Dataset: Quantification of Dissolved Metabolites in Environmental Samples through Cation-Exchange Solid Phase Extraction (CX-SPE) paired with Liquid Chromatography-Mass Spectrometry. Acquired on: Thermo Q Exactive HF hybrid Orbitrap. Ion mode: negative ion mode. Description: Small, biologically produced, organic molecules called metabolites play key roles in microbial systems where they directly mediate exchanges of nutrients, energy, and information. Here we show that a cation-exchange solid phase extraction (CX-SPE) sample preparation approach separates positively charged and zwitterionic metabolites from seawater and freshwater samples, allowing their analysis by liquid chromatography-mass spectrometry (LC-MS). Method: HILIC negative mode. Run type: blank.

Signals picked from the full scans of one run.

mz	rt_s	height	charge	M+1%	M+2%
157.086	129	4.9e5	1	11	-
96.976	129	4.7e5	-	-	-
210.059	129	2.8e5	-	-	-
173.118	130	5.2e5	1	8	-
135.044	130	3.6e5	-	-	-
213.023	131	3.0e5	-	-	-
121.051	132	7.0e5	-	-	-
130.040	132	6.3e5	-	-	-
173.081	132	4.6e5	-	-	-
163.062	132	4.4e5	1	12	-
106.040	133	1.2e7	1	5	1
83.024	133	1.7e6	-	-	-
107.035	133	1.7e6	-	-	-
109.040	133	1.3e6	-	-	-
91.029	133	1.2e6	-	-	-
132.056	133	1.1e6	1	7	6
65.013	133	1.0e6	-	-	-
82.040	133	8.0e5	-	-	-
120.056	133	7.8e5	-	-	-
145.051	133	7.1e5	1	9	-
105.045	133	5.7e5	-	-	-
133.051	133	5.2e5	-	-	-
148.051	133	4.5e5	-	-	-
118.040	133	4.5e5	-	-	-
131.035	133	4.3e5	-	-	-
136.051	133	4.3e5	-	-	-
171.067	133	4.2e5	1	12	-
150.067	133	3.6e5	-	-	-
147.067	133	3.6e5	-	-	-
159.067	133	3.5e5	-	-	-
186.078	133	3.3e5	1	10	-
82.029	133	3.2e5	-	-	-
124.051	133	3.2e5	-	-	-
93.008	133	3.1e5	-	-	-
122.035	133	2.9e5	-	-	-
91.021	134	6.6e6	1	12	3
74.990	134	6.5e5	-	-	-
192.042	134	3.5e5	-	-	-
169.086	134	3.0e5	-	-	-
92.021	134	2.9e5	-	-	-
137.076	135	1.1e6	-	-	-
167.087	135	8.3e5	-	-	-
136.070	135	5.9e5	-	-	-
237.124	135	5.7e5	-	-	-
256.029	135	3.3e5	-	-	-
101.060	136	6.7e6	1	5	-
138.019	136	5.1e6	1	6	-
145.086	136	3.5e6	1	7	-
94.029	136	2.3e6	1	5	-
159.102	136	1.4e6	1	8	-
143.070	136	7.7e5	1	10	-
128.083	136	4.5e5	-	-	-
157.051	136	4.0e5	-	-	-
61.001	136	4.0e5	-	-	-
226.108	136	3.4e5	-	-	-
257.176	136	3.1e5	-	-	-
172.040	136	3.1e5	-	-	-
131.070	136	3.0e5	-	-	-
121.028	137	5.0e6	1	7	-
129.055	137	6.3e5	-	-	-
377.143	137	3.9e5	-	-	-
243.160	137	3.6e5	-	-	-
117.055	138	1.8e6	1	6	-
169.098	138	5.2e5	-	-	-
87.044	138	4.2e5	-	-	-
116.927	138	3.7e5	-	-	-
85.028	138	3.5e5	-	-	-
186.113	138	3.4e5	-	-	-
100.985	139	2.9e5	-	-	-
116.928	146	4.2e5	-	-	-
66.009	146	3.0e5	-	-	-
167.997	149	4.5e5	-	-	-
96.976	150	5.4e5	-	-	-
106.040	153	1.1e7	1	5	-
91.029	153	1.3e6	-	-	-
65.013	153	8.9e5	-	-	-
92.024	153	7.6e5	-	-	-
120.056	153	7.3e5	-	-	-
121.051	153	7.0e5	-	-	-
130.040	153	6.3e5	-	-	-
163.062	153	5.5e5	-	-	-
136.051	153	5.5e5	-	-	-
131.035	153	5.3e5	1	8	-
133.051	153	5.0e5	-	-	-
159.067	153	4.4e5	-	-	-
134.035	153	4.2e5	-	-	-
147.067	153	4.1e5	-	-	-
110.035	153	3.9e5	-	-	-
122.035	153	3.6e5	-	-	-
124.051	153	3.4e5	-	-	-
90.009	153	3.2e5	-	-	-
186.078	153	3.2e5	-	-	-
114.935	158	3.0e5	-	-	-
96.976	159	6.1e5	-	-	-
248.973	165	2.0e7	-	-	-
131.070	166	1.5e6	1	7	-
65.013	167	1.0e6	-	-	-
92.024	167	7.2e5	-	-	-
145.051	167	6.0e5	-	-	-
136.051	167	4.3e5	-	-	-
133.051	167	4.3e5	-	-	-
163.062	167	4.2e5	-	-	-
122.035	167	3.5e5	-	-	-
110.035	167	3.4e5	-	-	-
186.078	167	3.0e5	1	10	-
79.956	169	4.4e5	-	-	-
90.009	171	3.0e5	-	-	-
337.907	173	1.2e6	1	3	44
123.901	173	5.8e5	-	-	-
132.867	173	4.1e5	-	-	-
139.965	174	2.7e7	1	1	4
114.935	174	5.3e6	1	3	44
93.972	174	4.7e5	-	-	-
169.833	174	4.1e5	-	-	-
79.956	175	8.9e5	-	-	-
96.976	175	5.8e5	-	-	-
121.954	175	4.1e5	-	-	-
95.951	176	3.5e5	-	-	-
65.013	180	1.4e6	-	-	-
92.024	180	8.2e5	-	-	-
68.013	180	4.6e5	-	-	-
66.009	180	4.0e5	-	-	-
110.035	180	3.6e5	-	-	-
122.035	180	2.8e5	-	-	-
61.987	184	2.0e6	-	-	-
119.975	186	2.0e6	1	3	5
129.060	189	7.4e6	1	6	1
61.987	191	2.2e6	-	-	-
213.023	194	3.1e5	1	12	-
109.040	195	1.4e6	1	5	-
91.029	195	1.1e6	-	-	-
92.024	195	7.0e5	-	-	-
136.051	195	4.3e5	-	-	-
68.013	195	4.1e5	-	-	-
134.035	195	3.7e5	-	-	-
110.035	195	3.6e5	-	-	-
124.051	195	3.3e5	-	-	-
150.067	195	3.3e5	-	-	-
106.040	196	9.2e6	1	5	-
133.991	196	2.3e6	1	4	4
121.051	196	5.2e5	-	-	-
130.040	196	4.9e5	-	-	-
163.062	196	4.7e5	-	-	-
133.051	196	4.5e5	-	-	-
147.067	196	3.2e5	-	-	-
186.078	196	2.9e5	-	-	-
107.035	200	1.6e6	-	-	-
132.056	200	9.3e5	1	9	-
120.056	200	6.6e5	-	-	-
145.051	200	6.4e5	-	-	-
131.035	200	4.1e5	-	-	-
138.019	200	4.0e5	-	-	-
148.051	200	3.8e5	-	-	-
159.067	200	3.1e5	-	-	-
228.034	202	3.8e5	1	13	-
65.013	204	1.1e6	-	-	-
116.928	204	3.3e5	-	-	-
66.009	204	3.0e5	-	-	-
111.055	204	2.9e5	-	-	-
114.935	205	7.3e5	-	-	-
61.987	206	2.2e6	-	-	-
200.002	208	4.4e5	1	8	-
136.991	211	1.1e6	1	4	-
114.935	211	6.2e5	-	-	-
61.987	215	2.2e6	-	-	-
169.069	218	3.9e5	1	15	-
215.002	222	3.0e5	1	12	-
173.986	225	4.6e6	1	6	4
201.022	226	3.5e5	-	-	-
61.001	226	3.5e5	-	-	-
227.997	227	5.4e6	1	9	4
61.987	227	2.2e6	-	-	-
169.976	228	3.1e6	1	2	4
139.965	228	5.0e5	-	-	-
172.957	232	9.3e5	-	-	-
96.976	232	7.3e5	-	-	-
95.979	233	1.1e6	-	-	-
110.035	233	3.1e5	-	-	-
80.964	236	6.2e5	-	-	-
115.039	236	2.8e5	-	-	-
114.935	239	5.3e5	-	-	-
115.026	245	4.2e6	1	4	1
114.019	245	2.5e6	-	-	-
61.987	245	2.4e6	-	-	-
61.001	248	4.4e5	-	-	-
83.024	250	1.6e6	1	6	-
109.040	250	1.4e6	1	5	3
65.013	250	1.1e6	-	-	-
82.040	250	1.0e6	-	-	-
92.024	250	8.5e5	-	-	-
96.976	250	6.7e5	-	-	-
110.035	250	4.4e5	-	-	-
68.013	250	4.2e5	-	-	-
136.051	250	4.2e5	-	-	-
82.029	250	3.6e5	-	-	-
124.051	250	3.5e5	-	-	-
106.040	251	1.2e7	1	5	-
107.035	251	1.7e6	-	-	-
91.029	251	1.3e6	1	6	-
132.056	251	1.1e6	-	-	-
145.051	251	7.7e5	1	9	-
121.051	251	6.2e5	-	-	-
133.051	251	5.9e5	-	-	-
163.062	251	5.3e5	-	-	-
114.935	251	5.2e5	-	-	-
148.051	251	4.3e5	-	-	-
157.051	251	4.2e5	-	-	-
147.067	251	4.1e5	1	10	-
150.067	251	3.9e5	1	9	-
131.035	251	3.8e5	-	-	-
186.078	251	3.7e5	-	-	-
159.067	251	3.7e5	-	-	-
122.035	251	3.7e5	-	-	-
134.035	251	3.5e5	-	-	-
175.062	251	3.0e5	-	-	-
96.056	251	2.8e5	-	-	-
61.987	256	2.3e6	-	-	-
96.976	260	7.5e5	-	-	-
120.056	273	7.3e5	-	-	-
130.040	273	6.1e5	1	9	-
131.035	273	5.5e5	-	-	-
105.045	273	5.4e5	-	-	-
171.067	273	4.8e5	-	-	-
118.040	273	3.8e5	-	-	-
159.067	273	3.4e5	-	-	-
61.987	275	2.3e6	-	-	-
92.024	277	6.6e5	-	-	-
154.947	277	3.9e5	-	-	-
96.976	281	7.5e5	-	-	-
227.997	284	1.3e6	1	10	-
170.996	284	4.0e5	-	-	-
96.976	292	7.2e5	-	-	-
235.954	295	3.6e5	-	-	-
61.001	301	4.5e5	-	-	-
94.029	304	1.4e6	1	8	-
96.976	306	6.8e5	-	-	-
146.965	308	3.0e6	-	-	-
273.077	308	1.0e6	1	9	-
124.983	308	5.2e5	-	-	-
248.894	308	5.0e5	-	-	-
61.987	309	2.5e8	1	0	1
62.984	309	1.3e6	-	-	-
114.935	310	4.4e5	-	-	-
61.001	313	4.0e5	-	-	-
96.976	314	7.0e5	-	-	-
178.081	315	3.9e5	-	-	-
135.097	315	3.6e5	1	17	-
179.087	315	6.3e6	1	6	-
180.094	315	9.1e5	-	-	-
190.001	316	3.6e5	2	20	-
96.976	320	8.2e5	-	-	-
92.024	323	6.5e5	-	-	-
145.051	323	6.0e5	-	-	-
107.043	323	5.3e5	-	-	-
130.040	323	4.9e5	1	8	-
163.062	323	4.0e5	-	-	-
159.067	323	3.5e5	-	-	-
117.055	323	3.0e5	1	8	-
96.976	324	7.0e5	-	-	-
61.987	328	3.3e6	-	-	-
114.935	331	4.8e5	-	-	-
61.987	336	6.8e6	-	-	-
66.009	336	3.7e5	-	-	-
122.035	336	2.9e5	-	-	-
114.935	340	4.0e5	-	-	-
96.976	344	7.8e5	-	-	-
114.935	344	4.0e5	-	-	-
200.002	347	8.9e5	1	8	6
87.044	347	2.9e5	-	-	-
89.023	348	9.5e5	-	-	-
80.964	352	6.2e5	-	-	-
183.004	355	4.8e5	-	-	-
83.024	358	2.1e6	1	4	-
121.051	358	8.9e5	-	-	-
105.045	358	8.1e5	-	-	-
118.040	358	5.8e5	1	7	-
147.067	358	5.7e5	1	9	-
172.062	358	3.4e5	-	-	-
108.056	358	3.3e5	-	-	-
111.055	358	3.3e5	-	-	-
138.066	358	3.2e5	-	-	-
114.935	359	4.0e5	-	-	-
109.040	361	1.9e6	1	6	-
82.040	361	1.4e6	-	-	-
65.013	361	1.3e6	-	-	-
92.024	361	1.1e6	-	-	-
81.045	361	6.3e5	-	-	-
136.051	361	6.0e5	-	-	-
68.013	361	5.5e5	-	-	-
66.009	361	3.6e5	-	-	-
95.024	361	3.0e5	-	-	-
107.024	361	2.9e5	-	-	-
106.040	362	1.6e7	1	5	-
107.035	362	2.3e6	1	3	-
91.029	362	1.8e6	-	-	-
132.056	362	1.5e6	1	8	6
145.051	362	1.0e6	-	-	-
120.056	362	9.8e5	-	-	-
133.051	362	7.4e5	-	-	-
130.040	362	7.0e5	-	-	-
163.062	362	6.7e5	1	7	-
148.051	362	6.0e5	-	-	-
171.067	362	5.8e5	1	8	-
131.035	362	5.6e5	-	-	-
157.051	362	5.2e5	1	7	-
134.035	362	4.9e5	-	-	-
110.035	362	4.9e5	-	-	-
118.040	362	4.9e5	-	-	-
150.067	362	4.8e5	-	-	-
123.055	362	4.7e5	1	6	-
186.078	362	4.6e5	-	-	-
159.067	362	4.5e5	-	-	-
122.035	362	4.3e5	-	-	-
124.051	362	4.1e5	-	-	-
175.062	362	3.6e5	-	-	-
162.067	362	3.2e5	-	-	-
123.067	362	3.0e5	-	-	-
90.009	362	3.0e5	-	-	-
96.056	362	3.0e5	-	-	-
177.078	362	2.9e5	-	-	-
162.078	362	2.8e5	-	-	-
255.233	370	2.2e6	-	-	-
96.976	374	7.7e5	-	-	-
114.935	377	3.4e5	-	-	-
65.013	379	8.7e5	-	-	-
92.024	379	6.2e5	-	-	-
110.035	379	2.8e5	-	-	-
96.976	382	7.2e5	-	-	-
80.964	385	5.3e5	-	-	-
96.976	391	7.1e5	-	-	-
256.237	392	4.0e5	-	-	-
114.935	398	3.2e5	-	-	-
87.044	402	3.0e5	-	-	-
61.001	403	4.3e5	-	-	-
200.002	407	2.3e7	1	7	4
96.976	407	7.7e5	-	-	-
221.984	407	3.2e5	-	-	-
61.987	408	2.4e6	-	-	-
114.935	408	2.9e5	-	-	-
61.987	414	2.4e6	-	-	-
120.056	418	6.0e5	-	-	-
121.051	418	4.9e5	-	-	-
130.040	418	4.7e5	-	-	-
133.051	418	4.0e5	-	-	-
131.035	418	3.8e5	-	-	-
148.051	418	3.8e5	-	-	-
114.935	423	3.2e5	-	-	-
96.976	428	7.6e5	-	-	-
139.006	429	5.6e5	1	5	-
61.001	431	3.8e5	-	-	-
114.019	433	6.9e5	-	-	-
114.935	442	3.0e5	-	-	-
172.991	464	5.8e6	1	7	4
80.964	465	7.1e5	-	-	-
228.034	471	4.1e5	-	-	-
61.987	472	2.3e6	-	-	-
137.986	474	3.5e5	-	-	-
131.035	476	3.7e5	-	-	-
61.987	478	2.3e6	-	-	-
92.024	484	4.1e5	-	-	-
130.040	484	3.8e5	-	-	-
170.996	493	5.9e5	-	-	-
166.054	497	2.5e7	1	5	1
107.035	497	4.1e6	1	5	-
132.056	497	2.3e6	1	7	-
121.051	497	1.9e6	-	-	-
109.040	497	1.5e6	1	5	-
133.051	497	9.2e5	-	-	-
118.040	497	8.6e5	-	-	-
120.056	497	8.4e5	-	-	-
131.035	497	8.3e5	-	-	-
148.051	497	7.3e5	-	-	-
157.051	497	6.9e5	-	-	-
159.067	497	6.6e5	-	-	-
163.062	497	6.3e5	-	-	-
134.035	497	6.3e5	-	-	-
130.040	497	6.2e5	-	-	-
147.067	497	5.8e5	-	-	-
135.067	497	5.5e5	-	-	-
175.062	497	4.7e5	-	-	-
122.035	497	4.7e5	-	-	-
105.045	497	4.5e5	-	-	-
200.094	497	4.2e5	-	-	-
150.067	497	4.2e5	-	-	-
90.009	497	4.0e5	-	-	-
186.078	497	3.9e5	-	-	-
162.067	497	3.9e5	-	-	-
179.057	497	3.8e5	-	-	-
189.078	497	3.7e5	-	-	-
177.078	497	3.0e5	-	-	-
172.062	497	2.9e5	-	-	-
144.056	497	2.8e5	-	-	-
61.987	498	5.2e6	-	-	-
82.040	498	1.1e6	-	-	-
145.051	498	1.1e6	1	6	-
91.029	498	9.2e5	-	-	-
171.067	498	8.4e5	-	-	-
206.047	498	6.0e5	-	-	-
173.083	498	5.1e5	-	-	-
136.051	498	5.1e5	-	-	-
